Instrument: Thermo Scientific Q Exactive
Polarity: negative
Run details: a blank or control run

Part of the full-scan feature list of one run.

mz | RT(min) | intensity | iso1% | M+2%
217.997 | 2.57 | 4.6e4 | - | -
174.024 | 2.57 | 2.8e4 | - | -
159.939 | 2.57 | 2.8e4 | - | -
220.962 | 2.57 | 2.7e4 | - | -
252.942 | 2.58 | 5.0e4 | - | -
139.040 | 2.58 | 2.3e4 | - | -
132.886 | 2.58 | 2.1e4 | - | -
94.965 | 2.59 | 1.6e5 | - | -
165.837 | 2.59 | 3.4e4 | - | -
168.832 | 2.60 | 1.4e5 | - | -
84.022 | 2.60 | 4.3e4 | - | -
130.087 | 2.60 | 2.9e4 | - | -
170.829 | 2.60 | 2.6e4 | - | -
132.993 | 2.60 | 2.4e4 | - | -
223.849 | 2.60 | 2.2e4 | - | -
223.029 | 2.61 | 2.2e5 | - | -
84.028 | 2.61 | 1.9e5 | - | -
225.026 | 2.61 | 1.7e5 | - | -
137.892 | 2.61 | 1.1e5 | - | -
171.832 | 2.61 | 7.7e4 | - | -
116.044 | 2.61 | 7.5e4 | - | -
152.884 | 2.61 | 7.2e4 | - | -
150.887 | 2.61 | 7.1e4 | - | -
159.905 | 2.61 | 7.0e4 | - | -
227.023 | 2.61 | 6.5e4 | - | -
100.004 | 2.61 | 5.8e4 | - | -
390.294 | 2.61 | 5.8e4 | - | -
199.134 | 2.61 | 3.9e4 | - | -
282.985 | 2.61 | 3.2e4 | - | -
162.773 | 2.61 | 2.5e4 | - | -
74.024 | 2.61 | 2.3e4 | - | -
280.987 | 2.61 | 2.1e4 | - | -
188.955 | 2.61 | 2.0e4 | - | -
519.348 | 2.61 | 1.9e4 | - | -
127.897 | 2.62 | 2.0e5 | 9 | -
158.847 | 2.62 | 1.8e5 | - | -
132.900 | 2.62 | 1.5e5 | - | -
417.322 | 2.62 | 1.4e5 | 25 | -
200.805 | 2.62 | 1.0e5 | - | -
166.833 | 2.62 | 8.4e4 | - | -
176.836 | 2.62 | 7.2e4 | - | -
156.866 | 2.62 | 6.6e4 | - | -
248.973 | 2.62 | 6.4e4 | - | -
319.056 | 2.62 | 4.3e4 | - | -
186.925 | 2.62 | 4.2e4 | - | -
173.829 | 2.62 | 3.4e4 | - | -
317.059 | 2.62 | 3.1e4 | - | -
154.881 | 2.62 | 3.0e4 | - | -
162.905 | 2.62 | 2.8e4 | - | -
217.011 | 2.62 | 2.5e4 | - | -
194.989 | 2.62 | 2.3e4 | - | -
172.098 | 2.62 | 2.2e4 | - | -
215.129 | 2.62 | 2.1e4 | - | -
155.035 | 2.62 | 1.8e4 | - | -
115.004 | 2.63 | 8.5e4 | - | -
122.025 | 2.63 | 6.1e4 | - | -
171.831 | 2.63 | 4.2e4 | - | -
252.045 | 2.63 | 4.0e4 | - | -
97.965 | 2.63 | 3.7e4 | - | -
130.992 | 2.63 | 3.0e4 | - | -
125.036 | 2.63 | 2.9e4 | - | -
197.082 | 2.63 | 2.8e4 | - | -
129.870 | 2.63 | 2.6e4 | - | -
116.072 | 2.63 | 2.2e4 | - | -
304.872 | 2.63 | 2.0e4 | - | -
174.839 | 2.64 | 2.3e5 | - | -
186.104 | 2.64 | 2.1e5 | - | -
154.869 | 2.64 | 9.4e4 | - | -
157.863 | 2.64 | 7.1e4 | - | -
114.020 | 2.64 | 6.9e4 | - | -
121.072 | 2.64 | 5.4e4 | - | -
199.895 | 2.64 | 4.5e4 | - | -
250.048 | 2.64 | 4.1e4 | - | -
119.076 | 2.64 | 4.1e4 | - | -
175.840 | 2.64 | 3.4e4 | - | -
173.843 | 2.64 | 3.2e4 | - | -
257.939 | 2.64 | 2.1e4 | - | -
77.015 | 2.64 | 1.9e4 | - | -
169.833 | 2.65 | 1.9e5 | - | -
139.998 | 2.65 | 1.9e5 | - | -
196.811 | 2.65 | 1.7e5 | - | -
138.860 | 2.65 | 6.6e4 | - | -
149.061 | 2.65 | 4.2e4 | - | -
151.874 | 2.65 | 3.6e4 | - | -
202.026 | 2.65 | 2.6e4 | - | -
144.075 | 2.65 | 2.6e4 | - | -
246.913 | 2.65 | 2.5e4 | - | -
165.067 | 2.65 | 2.1e4 | - | -
212.839 | 2.65 | 2.0e4 | - | -
167.837 | 2.66 | 2.3e5 | - | -
203.799 | 2.66 | 8.6e4 | - | -
210.842 | 2.66 | 4.4e4 | - | -
120.988 | 2.66 | 4.3e4 | - | -
121.039 | 2.66 | 3.7e4 | - | -
162.982 | 2.66 | 3.2e4 | - | -
225.062 | 2.66 | 3.1e4 | - | -
330.919 | 2.66 | 3.1e4 | - | -
340.943 | 2.66 | 2.4e4 | - | -
93.009 | 2.66 | 2.0e4 | - | -
177.845 | 2.67 | 6.9e4 | - | -
141.994 | 2.67 | 6.7e4 | - | -
270.798 | 2.67 | 4.4e4 | - | -
199.714 | 2.67 | 4.3e4 | - | -
118.005 | 2.67 | 3.2e4 | - | -
126.936 | 2.67 | 2.0e4 | - | -
181.839 | 2.67 | 1.9e4 | - | -
155.108 | 2.67 | 1.9e4 | - | -
136.862 | 2.68 | 9.8e4 | - | -
114.936 | 2.68 | 7.5e4 | - | -
185.118 | 2.68 | 6.9e4 | - | -
268.801 | 2.68 | 6.6e4 | - | -
266.804 | 2.68 | 4.4e4 | - | -
221.852 | 2.68 | 3.9e4 | - | -
208.845 | 2.68 | 3.4e4 | - | -
142.991 | 2.69 | 1.3e5 | - | -
179.842 | 2.69 | 8.0e4 | - | -
83.001 | 2.69 | 7.5e4 | - | -
147.861 | 2.69 | 2.3e4 | - | -
166.984 | 2.69 | 1.9e4 | - | -
139.001 | 2.69 | 1.9e4 | - | -
193.854 | 2.70 | 8.8e4 | - | -
191.857 | 2.70 | 7.6e4 | - | -
118.993 | 2.70 | 4.1e4 | - | -
219.855 | 2.70 | 3.7e4 | - | -
144.992 | 2.70 | 3.5e4 | - | -
161.876 | 2.70 | 2.6e4 | - | -
91.030 | 2.70 | 2.5e4 | - | -
250.835 | 2.70 | 2.5e4 | - | -
198.975 | 2.70 | 2.4e4 | - | -
214.884 | 2.70 | 2.4e4 | - | -
195.851 | 2.70 | 2.3e4 | - | -
248.838 | 2.70 | 2.0e4 | - | -
191.858 | 2.71 | 1.9e5 | - | -
121.944 | 2.71 | 1.0e5 | - | -
143.868 | 2.71 | 8.9e4 | - | -
159.879 | 2.71 | 4.7e4 | - | -
157.994 | 2.71 | 3.5e4 | - | -
295.820 | 2.71 | 2.3e4 | - | -
212.887 | 2.71 | 2.3e4 | - | -
258.848 | 2.71 | 1.9e4 | - | -
189.858 | 2.72 | 8.3e4 | - | -
203.033 | 2.72 | 1.9e4 | - | -
145.865 | 2.73 | 5.3e4 | - | -
119.077 | 2.73 | 3.8e4 | - | -
123.045 | 2.73 | 2.0e4 | - | -
145.864 | 2.74 | 3.0e4 | - | -
256.851 | 2.74 | 2.4e4 | - | -
158.871 | 2.74 | 2.2e4 | - | -
216.880 | 2.75 | 9.3e4 | - | -
83.050 | 2.75 | 4.1e4 | - | -
118.994 | 2.75 | 3.7e4 | - | -
200.889 | 2.75 | 3.6e4 | - | -
235.974 | 2.75 | 2.4e4 | - | -
143.865 | 2.75 | 2.2e4 | - | -
156.912 | 2.75 | 2.1e4 | - | -
198.892 | 2.76 | 5.1e4 | - | -
157.871 | 2.76 | 4.5e4 | - | -
156.965 | 2.76 | 3.4e4 | - | -
238.969 | 2.76 | 3.2e4 | - | -
129.871 | 2.76 | 2.2e4 | - | -
159.869 | 2.76 | 2.2e4 | - | -
304.940 | 2.76 | 2.1e4 | - | -
74.962 | 2.76 | 2.1e4 | - | -
143.023 | 2.76 | 2.0e4 | - | -
224.803 | 2.76 | 2.0e4 | - | -
169.087 | 2.77 | 1.1e5 | - | -
141.868 | 2.77 | 3.5e4 | - | -
218.876 | 2.77 | 3.1e4 | - | -
187.861 | 2.78 | 1.4e5 | - | -
222.937 | 2.78 | 5.9e4 | - | -
262.929 | 2.78 | 2.7e4 | - | -
76.012 | 2.78 | 2.2e4 | - | -
182.922 | 2.78 | 2.1e4 | - | -
127.997 | 2.79 | 6.5e4 | - | -
124.984 | 2.80 | 6.0e4 | - | -
153.017 | 2.80 | 2.8e4 | - | -
155.874 | 2.81 | 1.9e5 | - | -
88.997 | 2.81 | 3.1e4 | - | -
224.934 | 2.81 | 1.8e4 | - | -
140.036 | 2.81 | 1.8e4 | - | -
201.025 | 2.82 | 2.0e5 | - | -
92.025 | 2.82 | 2.1e4 | - | -
140.072 | 2.82 | 2.0e4 | - | -
201.983 | 2.82 | 2.0e4 | - | -
140.995 | 2.83 | 1.7e5 | - | -
151.023 | 2.83 | 3.6e4 | - | -
182.922 | 2.83 | 2.6e4 | - | -
127.051 | 2.83 | 2.3e4 | - | -
200.174 | 2.83 | 2.2e4 | - | -
150.026 | 2.83 | 2.0e4 | - | -
123.034 | 2.83 | 2.0e4 | - | -
88.012 | 2.83 | 1.8e4 | - | -
158.090 | 2.84 | 2.5e4 | - | -
118.952 | 2.84 | 2.4e4 | - | -
115.021 | 2.84 | 2.1e4 | - | -
146.054 | 2.84 | 2.0e4 | - | -
103.025 | 2.85 | 7.1e4 | - | -
161.082 | 2.85 | 5.3e4 | - | -
203.023 | 2.85 | 2.8e4 | - | -
94.005 | 2.85 | 2.6e4 | - | -
